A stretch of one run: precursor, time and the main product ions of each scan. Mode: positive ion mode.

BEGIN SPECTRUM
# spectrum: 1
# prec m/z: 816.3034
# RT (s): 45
# peak_mz	Int. (%)
122.924	100
274.874	49
190.912	33
258.899	31
206.886	24
410.849	13
276.872	13
124.922	13
478.835	11
394.875	10
290.848	8
242.925	8
110.071	7
426.822	6
816.303	6
208.885	6
494.810	5
342.862	5
292.846	5
462.862	5
192.910	5
292.103	5
END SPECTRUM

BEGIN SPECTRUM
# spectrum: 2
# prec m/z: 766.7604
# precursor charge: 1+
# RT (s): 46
# peak_mz	Int. (%)
122.924	100
258.899	59
274.873	39
190.912	37
242.925	18
394.873	13
206.886	12
410.848	11
174.938	6
342.860	6
478.834	5
462.859	4
326.886	4
106.951	3
378.899	3
END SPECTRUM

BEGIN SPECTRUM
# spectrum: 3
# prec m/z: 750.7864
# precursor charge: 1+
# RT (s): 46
# peak_mz	Int. (%)
122.924	100
258.899	57
242.925	31
190.912	27
274.874	20
212.852	16
394.874	15
174.938	10
536.691	9
196.878	8
206.886	7
124.922	7
378.900	6
326.887	6
106.950	5
462.861	5
360.799	5
750.789	4
410.847	4
362.797	3
378.773	3
446.762	3
END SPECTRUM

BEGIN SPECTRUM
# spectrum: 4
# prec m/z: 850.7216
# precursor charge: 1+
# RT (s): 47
# peak_mz	Int. (%)
122.924	100
258.900	48
274.874	44
190.912	28
212.852	22
206.886	16
410.850	16
242.926	10
394.876	10
552.666	10
478.838	8
766.759	7
550.664	6
234.989	6
342.861	6
462.863	5
124.923	5
636.620	5
196.878	4
290.848	4
614.856	4
494.807	3
END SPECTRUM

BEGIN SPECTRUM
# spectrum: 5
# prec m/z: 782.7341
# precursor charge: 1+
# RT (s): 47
# peak_mz	Int. (%)
212.854	100
234.990	61
122.925	25
450.934	21
196.879	21
214.852	16
174.897	15
197.033	13
112.896	12
236.989	11
258.902	10
219.015	10
274.876	9
336.784	9
586.862	9
190.913	9
624.829	7
261.930	7
286.891	7
180.905	7
635.837	6
543.774	6
END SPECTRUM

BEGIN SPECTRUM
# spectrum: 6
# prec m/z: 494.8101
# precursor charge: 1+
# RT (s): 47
# peak_mz	Int. (%)
397.000	100
259.007	26
337.062	25
221.051	21
112.896	17
336.978	15
243.032	11
375.018	11
180.904	11
378.986	9
325.941	9
196.878	8
359.043	8
309.969	6
303.959	6
238.967	6
212.852	5
214.848	4
174.896	4
245.956	4
122.924	4
219.014	3
END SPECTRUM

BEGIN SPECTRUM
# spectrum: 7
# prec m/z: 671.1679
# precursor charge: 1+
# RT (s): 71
# peak_mz	Int. (%)
291.098	100
335.087	21
671.178	10
437.133	7
381.093	6
448.159	6
174.078	5
239.103	5
331.141	4
263.102	4
110.071	4
172.884	3
126.859	3
247.107	3
END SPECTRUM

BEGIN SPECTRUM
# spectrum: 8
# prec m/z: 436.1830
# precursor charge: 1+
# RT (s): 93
# peak_mz	Int. (%)
134.097	100
283.109	13
332.162	11
314.151	9
249.124	2
END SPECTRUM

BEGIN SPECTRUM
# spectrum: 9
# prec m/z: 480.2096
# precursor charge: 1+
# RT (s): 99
# peak_mz	Int. (%)
134.097	100
138.067	19
249.126	16
386.186	16
278.154	9
461.761	4
215.120	4
309.177	4
179.119	4
254.089	3
END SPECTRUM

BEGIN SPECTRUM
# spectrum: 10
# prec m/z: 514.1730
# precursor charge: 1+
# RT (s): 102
# peak_mz	Int. (%)
240.056	100
241.064	30
259.074	18
186.009	14
427.165	10
285.054	7
217.027	5
215.048	5
199.029	5
242.071	4
385.131	4
303.065	4
181.018	3
200.037	3
258.068	2
END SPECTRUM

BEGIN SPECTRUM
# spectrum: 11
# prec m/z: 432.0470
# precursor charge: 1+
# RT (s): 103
# peak_mz	Int. (%)
171.022	100
211.017	55
255.007	38
194.050	28
185.001	22
212.061	21
231.043	21
188.001	21
226.041	18
213.033	18
301.014	16
215.025	16
257.022	16
298.063	14
159.022	14
185.037	13
166.019	13
210.009	12
288.078	11
184.030	11
254.071	11
242.011	9
END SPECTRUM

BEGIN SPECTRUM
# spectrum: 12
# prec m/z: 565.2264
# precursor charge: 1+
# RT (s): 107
# peak_mz	Int. (%)
134.097	100
331.179	24
313.168	20
249.126	10
374.186	10
214.084	9
83.061	9
213.088	8
170.093	7
253.118	6
461.208	5
443.199	5
130.050	5
222.113	4
326.741	3
85.007	3
272.150	3
450.020	3
95.884	3
END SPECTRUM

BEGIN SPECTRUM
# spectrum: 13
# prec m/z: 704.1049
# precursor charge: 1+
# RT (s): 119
# peak_mz	Int. (%)
136.064	100
428.045	33
232.087	15
348.076	14
97.030	13
524.068	5
298.103	4
END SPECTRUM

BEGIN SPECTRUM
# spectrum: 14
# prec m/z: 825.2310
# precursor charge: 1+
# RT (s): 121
# peak_mz	Int. (%)
341.093	100
484.097	87
456.102	71
264.062	19
339.077	18
645.166	14
323.082	12
414.091	7
396.079	6
373.066	5
341.140	3
126.055	3
263.079	3
516.719	3
711.839	3
341.056	3
512.692	3
162.076	2
192.042	2
133.826	2
END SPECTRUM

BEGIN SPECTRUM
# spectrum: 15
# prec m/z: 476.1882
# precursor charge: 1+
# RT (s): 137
# peak_mz	Int. (%)
138.056	100
148.061	56
301.142	23
186.078	22
144.066	20
168.067	16
126.056	15
130.051	15
84.045	13
116.071	10
102.055	10
329.137	10
98.060	6
70.065	5
291.120	4
86.097	4
96.045	3
72.081	3
74.961	3
258.100	3
325.248	3
318.041	3
END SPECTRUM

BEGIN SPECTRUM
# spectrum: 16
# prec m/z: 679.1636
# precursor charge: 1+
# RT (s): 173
# peak_mz	Int. (%)
339.080	100
416.111	75
263.081	27
679.169	21
224.090	20
487.148	19
264.065	18
295.129	9
323.086	8
147.061	7
389.170	6
208.947	5
84.045	4
416.164	4
END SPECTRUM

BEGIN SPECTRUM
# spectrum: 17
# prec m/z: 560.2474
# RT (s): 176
# peak_mz	Int. (%)
110.072	100
266.127	44
294.122	39
395.171	18
217.120	13
560.247	10
167.094	10
248.116	7
195.087	7
239.115	7
231.099	7
542.237	6
86.097	6
386.188	6
203.105	5
351.144	5
349.167	4
266.155	4
150.130	4
273.104	4
END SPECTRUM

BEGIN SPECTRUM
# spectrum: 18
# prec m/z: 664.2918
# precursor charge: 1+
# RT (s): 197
# peak_mz	Int. (%)
323.133	100
324.136	86
365.152	38
364.148	32
537.236	19
292.164	19
306.106	16
169.058	16
195.074	13
307.109	12
293.166	11
278.111	10
152.033	9
151.048	9
279.115	8
196.078	7
510.676	6
86.096	6
225.029	5
237.974	5
END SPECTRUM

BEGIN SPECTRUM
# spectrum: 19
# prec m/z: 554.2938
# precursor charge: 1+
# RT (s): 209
# peak_mz	Int. (%)
110.071	100
324.132	81
267.110	58
249.099	35
423.201	28
195.088	21
554.293	13
395.205	9
425.254	9
276.146	8
239.115	7
213.124	6
306.119	6
294.157	6
86.096	4
179.092	3
450.194	3
282.214	3
328.152	3
235.151	3
196.774	3
351.722	3
END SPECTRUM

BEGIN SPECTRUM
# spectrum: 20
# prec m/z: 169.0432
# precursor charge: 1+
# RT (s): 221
# peak_mz	Int. (%)
129.996	100
111.985	26
70.065	24
98.060	5
151.032	4
72.044	4
111.001	3
141.066	2
END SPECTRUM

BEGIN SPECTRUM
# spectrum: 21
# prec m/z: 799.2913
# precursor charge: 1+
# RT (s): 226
# peak_mz	Int. (%)
799.293	100
686.209	63
412.145	34
558.150	20
525.230	20
512.143	18
284.084	15
540.141	11
395.119	11
411.096	9
668.205	7
438.886	7
278.184	6
282.140	6
383.105	6
254.125	5
113.939	4
END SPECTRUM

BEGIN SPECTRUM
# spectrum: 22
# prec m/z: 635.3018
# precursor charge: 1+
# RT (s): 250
# peak_mz	Int. (%)
635.303	100
538.250	38
378.201	37
406.196	23
521.223	18
492.245	18
449.240	17
314.173	13
252.096	13
423.223	12
520.237	11
475.216	9
424.207	9
155.043	5
249.157	5
86.096	4
182.909	4
89.926	4
END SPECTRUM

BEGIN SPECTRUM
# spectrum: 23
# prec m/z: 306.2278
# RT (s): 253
# peak_mz	Int. (%)
224.111	100
225.095	74
223.108	48
83.049	46
224.091	26
84.052	18
207.084	7
206.081	5
206.101	3
235.061	3
END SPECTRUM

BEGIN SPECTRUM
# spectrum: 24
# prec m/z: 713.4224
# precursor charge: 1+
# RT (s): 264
# peak_mz	Int. (%)
216.127	100
298.207	53
123.119	31
84.082	21
499.311	16
159.067	11
86.097	10
115.040	9
285.186	8
166.162	8
202.110	7
225.263	7
239.276	7
133.012	7
237.905	6
223.740	6
183.809	6
END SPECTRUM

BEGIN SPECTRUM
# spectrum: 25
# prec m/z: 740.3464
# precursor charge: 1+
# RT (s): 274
# peak_mz	Int. (%)
229.160	100
212.108	44
440.262	30
229.133	10
167.085	9
86.098	7
423.235	6
309.150	6
398.163	5
184.111	5
195.080	5
264.141	4
516.688	4
397.942	3
109.117	3
167.070	3
END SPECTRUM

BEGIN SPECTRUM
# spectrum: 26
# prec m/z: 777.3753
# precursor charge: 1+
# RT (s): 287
# peak_mz	Int. (%)
436.221	100
323.136	88
777.381	54
664.294	17
364.151	13
306.107	9
169.061	6
110.897	3
85.918	3
END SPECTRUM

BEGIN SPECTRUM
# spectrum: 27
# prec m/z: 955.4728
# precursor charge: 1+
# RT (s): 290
# peak_mz	Int. (%)
355.125	100
468.209	48
440.216	31
567.278	30
753.346	25
286.141	11
207.235	9
227.066	9
352.766	9
296.339	8
172.855	7
143.117	7
143.977	6
129.124	5
END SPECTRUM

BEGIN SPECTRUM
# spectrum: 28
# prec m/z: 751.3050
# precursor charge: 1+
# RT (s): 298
# peak_mz	Int. (%)
487.158	100
275.078	25
558.233	24
344.136	8
586.229	8
213.088	5
377.944	5
245.047	5
678.900	4
518.308	4
201.138	4
264.241	4
140.128	3
109.085	3
END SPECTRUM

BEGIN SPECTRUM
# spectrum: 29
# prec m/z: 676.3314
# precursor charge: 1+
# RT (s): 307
# peak_mz	Int. (%)
343.200	100
120.081	43
155.083	19
212.104	13
230.116	8
297.192	8
270.858	7
343.238	7
539.711	7
167.083	7
246.147	6
291.819	6
224.913	6
END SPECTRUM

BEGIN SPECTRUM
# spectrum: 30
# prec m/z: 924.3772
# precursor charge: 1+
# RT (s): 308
# peak_mz	Int. (%)
518.155	100
646.213	45
500.144	45
389.112	36
629.187	35
371.102	33
275.070	29
759.294	26
344.091	24
244.093	22
230.077	20
257.059	20
611.178	20
628.204	18
452.141	17
535.181	17
226.083	16
104.053	15
160.043	14
501.130	13
593.163	12
342.092	11
END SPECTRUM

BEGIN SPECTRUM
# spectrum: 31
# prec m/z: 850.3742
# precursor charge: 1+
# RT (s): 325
# peak_mz	Int. (%)
487.161	100
558.235	43
586.231	22
275.079	21
684.566	16
371.322	11
181.210	11
120.082	8
END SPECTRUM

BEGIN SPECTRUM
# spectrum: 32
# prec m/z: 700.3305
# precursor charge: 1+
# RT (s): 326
# peak_mz	Int. (%)
359.163	100
284.130	25
187.074	20
155.084	19
86.098	16
472.246	7
127.089	6
341.150	6
229.101	5
359.110	4
236.233	4
END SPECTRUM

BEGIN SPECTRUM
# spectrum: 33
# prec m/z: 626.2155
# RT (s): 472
# peak_mz	Int. (%)
300.262	100
299.258	39
267.943	28
155.010	18
313.274	17
293.960	16
482.176	10
225.932	9
506.173	7
295.822	5
307.222	5
279.940	5
453.805	5
END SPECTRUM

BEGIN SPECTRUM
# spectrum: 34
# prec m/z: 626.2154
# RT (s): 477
# peak_mz	Int. (%)
300.262	100
299.258	33
155.010	11
267.943	9
293.960	7
313.275	6
98.984	6
173.020	4
506.169	4
225.932	4
247.059	3
524.179	3
279.946	3
229.048	3
291.003	3
234.976	3
135.179	3
482.176	2
225.977	2
369.348	2
213.934	2
579.439	2
END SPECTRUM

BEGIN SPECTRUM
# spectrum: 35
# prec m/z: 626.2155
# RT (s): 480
# peak_mz	Int. (%)
300.262	100
299.258	35
155.010	15
267.943	7
98.984	6
293.959	4
313.275	4
300.222	4
243.942	4
229.048	4
387.986	3
173.021	3
285.954	3
279.946	2
234.976	2
436.252	2
81.070	2
291.001	2
END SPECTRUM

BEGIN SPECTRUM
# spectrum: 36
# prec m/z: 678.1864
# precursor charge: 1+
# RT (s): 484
# peak_mz	Int. (%)
299.259	100
306.908	55
305.900	53
361.926	48
323.910	43
324.918	17
379.936	11
586.148	11
285.895	10
585.935	7
537.495	7
END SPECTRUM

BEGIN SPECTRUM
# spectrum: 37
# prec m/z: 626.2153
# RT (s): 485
# peak_mz	Int. (%)
300.262	100
299.258	37
155.010	15
267.944	7
98.984	5
293.957	5
173.021	4
300.222	4
313.274	4
229.048	4
482.172	3
95.085	3
387.984	3
211.037	2
436.256	2
133.095	2
300.303	2
239.016	2
415.424	2
END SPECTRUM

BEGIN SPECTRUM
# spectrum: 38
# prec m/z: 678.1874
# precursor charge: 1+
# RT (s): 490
# peak_mz	Int. (%)
299.259	100
323.910	52
305.900	51
306.907	50
361.926	46
379.934	22
324.918	16
537.482	11
268.889	9
586.140	7
222.007	7
285.892	7
594.215	7
333.142	7
END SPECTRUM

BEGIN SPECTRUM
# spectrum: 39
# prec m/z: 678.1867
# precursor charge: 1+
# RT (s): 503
# peak_mz	Int. (%)
299.259	100
305.900	78
306.908	66
361.926	48
323.910	19
379.935	12
586.139	12
537.484	11
319.916	8
474.666	7
117.026	6
121.136	6
301.223	6
145.919	6
302.759	6
201.773	6
403.856	6
532.304	5
END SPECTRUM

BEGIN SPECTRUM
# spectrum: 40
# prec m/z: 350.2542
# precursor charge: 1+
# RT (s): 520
# peak_mz	Int. (%)
133.104	100
171.120	69
105.073	41
143.088	34
109.031	19
115.094	15
135.083	13
156.121	7
62.990	6
107.052	6
152.146	5
81.000	5
233.769	5
109.066	5
END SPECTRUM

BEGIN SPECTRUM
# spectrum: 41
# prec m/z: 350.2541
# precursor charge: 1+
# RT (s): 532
# peak_mz	Int. (%)
171.120	100
133.104	96
115.094	77
143.089	63
105.073	46
135.084	26
87.062	21
109.031	19
91.021	16
107.052	10
344.926	5
279.848	5
END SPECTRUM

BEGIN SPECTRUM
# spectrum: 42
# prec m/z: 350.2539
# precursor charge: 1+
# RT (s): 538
# peak_mz	Int. (%)
133.104	100
171.120	65
143.089	44
105.073	37
109.031	19
115.094	18
135.083	14
156.120	7
107.052	6
218.157	5
91.021	5
121.068	4
245.769	3
106.092	3
64.042	3
108.055	2
108.858	2
END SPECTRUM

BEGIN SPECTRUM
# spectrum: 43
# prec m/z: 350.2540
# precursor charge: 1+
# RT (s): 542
# peak_mz	Int. (%)
171.120	100
133.104	92
115.094	78
143.089	68
105.073	50
87.062	21
109.032	21
135.083	20
91.021	14
117.073	7
218.158	7
107.052	6
75.026	5
128.089	4
103.058	4
156.120	4
END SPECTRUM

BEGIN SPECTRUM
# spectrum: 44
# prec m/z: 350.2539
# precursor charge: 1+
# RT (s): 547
# peak_mz	Int. (%)
171.120	100
133.104	93
115.094	85
143.089	73
105.073	42
135.083	22
87.062	21
109.031	18
91.021	18
107.052	9
156.120	8
218.157	6
121.068	5
77.041	4
117.073	4
144.120	4
128.089	3
END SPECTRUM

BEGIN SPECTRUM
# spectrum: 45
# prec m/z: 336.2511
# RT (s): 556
# peak_mz	Int. (%)
295.137	100
293.121	43
313.147	25
291.101	7
165.037	6
135.146	5
289.790	5
79.032	5
END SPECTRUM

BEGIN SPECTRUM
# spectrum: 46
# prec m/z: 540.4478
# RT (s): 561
# peak_mz	Int. (%)
89.060	100
133.087	70
327.204	60
177.114	14
197.190	6
239.150	5
221.138	4
327.240	4
87.044	4
195.121	3
95.085	3
78.933	3
END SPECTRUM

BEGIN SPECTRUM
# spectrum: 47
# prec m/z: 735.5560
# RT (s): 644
# peak_mz	Int. (%)
89.061	100
133.088	53
134.091	23
90.064	23
87.045	13
550.351	13
549.348	11
177.115	10
135.093	9
91.065	7
178.119	5
735.564	5
548.347	4
88.048	3
92.068	2
131.072	2
END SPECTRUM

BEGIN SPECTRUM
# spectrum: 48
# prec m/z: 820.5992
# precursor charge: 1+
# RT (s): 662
# peak_mz	Int. (%)
89.060	100
133.087	88
635.390	27
752.527	26
177.114	21
131.071	7
175.098	6
221.140	5
283.178	4
117.092	3
309.191	3
327.202	3
591.364	3
265.166	2
635.483	2
465.022	2
END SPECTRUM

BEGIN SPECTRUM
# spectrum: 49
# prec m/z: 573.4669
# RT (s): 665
# peak_mz	Int. (%)
89.060	100
133.087	46
90.064	30
134.090	25
373.236	24
374.239	18
91.065	13
135.092	12
372.235	9
177.114	8
178.117	6
87.045	4
179.119	4
329.208	3
285.182	3
136.095	2
371.230	2
END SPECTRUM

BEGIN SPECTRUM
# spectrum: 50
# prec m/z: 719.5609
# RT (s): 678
# peak_mz	Int. (%)
89.061	100
133.088	53
90.064	25
134.091	22
505.322	14
506.324	13
135.093	10
91.065	10
87.045	8
177.115	8
719.569	6
504.319	5
178.119	5
131.072	2
221.140	2
179.119	2
END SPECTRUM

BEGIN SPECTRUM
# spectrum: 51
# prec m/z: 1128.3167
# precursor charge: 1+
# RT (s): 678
# peak_mz	Int. (%)
355.070	100
299.062	72
221.085	60
359.029	53
239.095	48
149.045	47
429.090	46
225.043	41
356.071	38
430.091	30
285.011	29
281.052	28
300.063	27
360.030	19
341.018	17
344.976	15
222.085	14
418.996	13
227.023	11
415.037	10
167.056	10
419.997	9
END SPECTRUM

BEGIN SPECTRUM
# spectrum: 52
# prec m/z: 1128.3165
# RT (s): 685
# peak_mz	Int. (%)
355.070	100
299.062	70
359.028	56
429.089	53
221.085	52
239.095	48
149.045	41
225.043	34
281.052	31
285.010	29
415.037	18
341.018	18
344.976	15
167.056	13
503.108	11
295.104	11
418.997	9
227.022	9
268.978	7
283.031	6
324.987	5
400.985	5
END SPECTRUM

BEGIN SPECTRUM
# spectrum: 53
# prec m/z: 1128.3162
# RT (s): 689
# peak_mz	Int. (%)
355.069	100
299.062	69
359.028	57
429.089	53
221.084	50
239.095	43
149.045	42
225.043	37
281.052	32
285.010	30
341.018	19
344.976	16
167.055	16
415.036	16
418.994	13
268.978	11
227.022	11
295.104	9
503.107	7
400.983	6
283.031	5
369.121	5
END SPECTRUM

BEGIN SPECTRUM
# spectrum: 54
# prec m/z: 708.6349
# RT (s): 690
# peak_mz	Int. (%)
89.061	100
327.207	82
133.088	69
495.275	49
551.339	24
607.403	23
439.211	20
708.642	16
663.466	15
177.115	14
283.181	8
383.147	7
87.045	5
239.153	4
327.160	4
117.092	2
END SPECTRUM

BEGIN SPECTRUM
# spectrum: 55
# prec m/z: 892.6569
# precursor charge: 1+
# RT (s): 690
# peak_mz	Int. (%)
133.087	100
679.416	32
177.113	31
892.667	19
221.140	8
175.097	7
131.071	7
288.008	5
572.467	5
END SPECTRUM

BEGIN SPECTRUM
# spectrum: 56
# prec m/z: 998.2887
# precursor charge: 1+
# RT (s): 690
# peak_mz	Int. (%)
355.070	100
356.071	47
359.029	47
285.011	44
299.063	40
429.089	26
360.030	25
281.053	21
371.101	21
430.089	20
149.045	19
300.063	18
341.018	15
286.012	13
268.979	12
225.044	11
372.103	11
223.064	11
342.017	10
445.122	9
239.095	9
167.055	7
END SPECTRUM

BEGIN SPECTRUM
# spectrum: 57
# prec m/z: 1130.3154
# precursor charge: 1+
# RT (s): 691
# peak_mz	Int. (%)
355.069	100
299.062	89
221.084	74
149.045	63
359.028	58
239.095	54
225.043	45
429.088	44
356.070	38
281.051	37
285.010	32
357.067	30
300.062	27
431.086	26
360.028	25
167.055	24
361.025	24
430.089	23
301.060	21
341.018	20
222.085	16
240.095	14
END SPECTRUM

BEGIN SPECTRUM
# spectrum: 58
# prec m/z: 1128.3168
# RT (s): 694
# peak_mz	Int. (%)
355.070	100
299.062	74
359.028	62
221.084	57
429.089	54
239.095	45
149.045	43
225.043	37
281.052	33
285.010	32
341.018	22
167.055	16
415.037	16
344.976	15
227.022	13
418.996	11
295.104	10
268.978	10
503.107	7
324.987	6
283.031	6
369.122	5
END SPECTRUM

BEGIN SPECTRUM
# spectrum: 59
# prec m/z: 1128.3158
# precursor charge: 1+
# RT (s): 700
# peak_mz	Int. (%)
355.070	100
299.062	79
359.028	70
149.045	56
221.085	56
429.089	47
356.070	46
239.095	45
225.043	40
281.052	38
285.010	32
430.089	32
360.029	27
300.063	25
167.056	21
341.018	21
222.086	19
227.022	15
344.976	14
415.036	13
240.096	11
282.053	11
END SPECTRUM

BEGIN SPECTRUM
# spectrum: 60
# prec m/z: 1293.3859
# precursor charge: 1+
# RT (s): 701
# peak_mz	Int. (%)
355.070	100
359.029	67
285.011	47
356.071	46
299.063	42
357.068	30
429.089	29
149.045	25
371.101	24
281.052	21
268.979	20
341.019	19
360.028	16
361.027	16
431.087	15
430.090	15
225.043	14
300.063	13
223.063	12
286.010	10
372.102	10
287.010	9
END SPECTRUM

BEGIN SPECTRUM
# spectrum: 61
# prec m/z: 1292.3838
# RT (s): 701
# peak_mz	Int. (%)
355.070	100
359.029	53
285.011	46
299.062	39
429.090	29
281.053	20
341.019	19
371.102	18
149.045	15
268.978	14
225.042	12
445.121	10
223.064	9
355.117	6
283.032	5
1052.573	5
167.055	5
373.083	5
1220.908	5
600.436	5
342.998	4
344.976	4
END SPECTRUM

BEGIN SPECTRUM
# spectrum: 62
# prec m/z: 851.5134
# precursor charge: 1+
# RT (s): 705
# peak_mz	Int. (%)
762.523	100
716.518	53
760.507	26
208.154	24
334.374	24
483.714	23
118.076	14
95.086	12
END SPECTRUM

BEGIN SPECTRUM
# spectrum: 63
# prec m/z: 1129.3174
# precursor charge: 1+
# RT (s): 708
# peak_mz	Int. (%)
355.069	100
299.062	78
221.085	71
149.045	58
359.028	55
225.043	50
429.088	49
239.095	49
356.070	41
281.052	38
357.068	34
285.010	30
300.063	27
431.087	25
430.090	24
167.056	20
301.060	20
341.018	19
360.029	19
361.026	19
415.037	16
222.086	16
END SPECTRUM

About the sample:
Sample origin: Amycolatopsis japonicum
MS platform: Orbitrap ID-X
Preparation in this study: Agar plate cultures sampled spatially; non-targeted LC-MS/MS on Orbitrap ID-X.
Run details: setting: agar plate
Project: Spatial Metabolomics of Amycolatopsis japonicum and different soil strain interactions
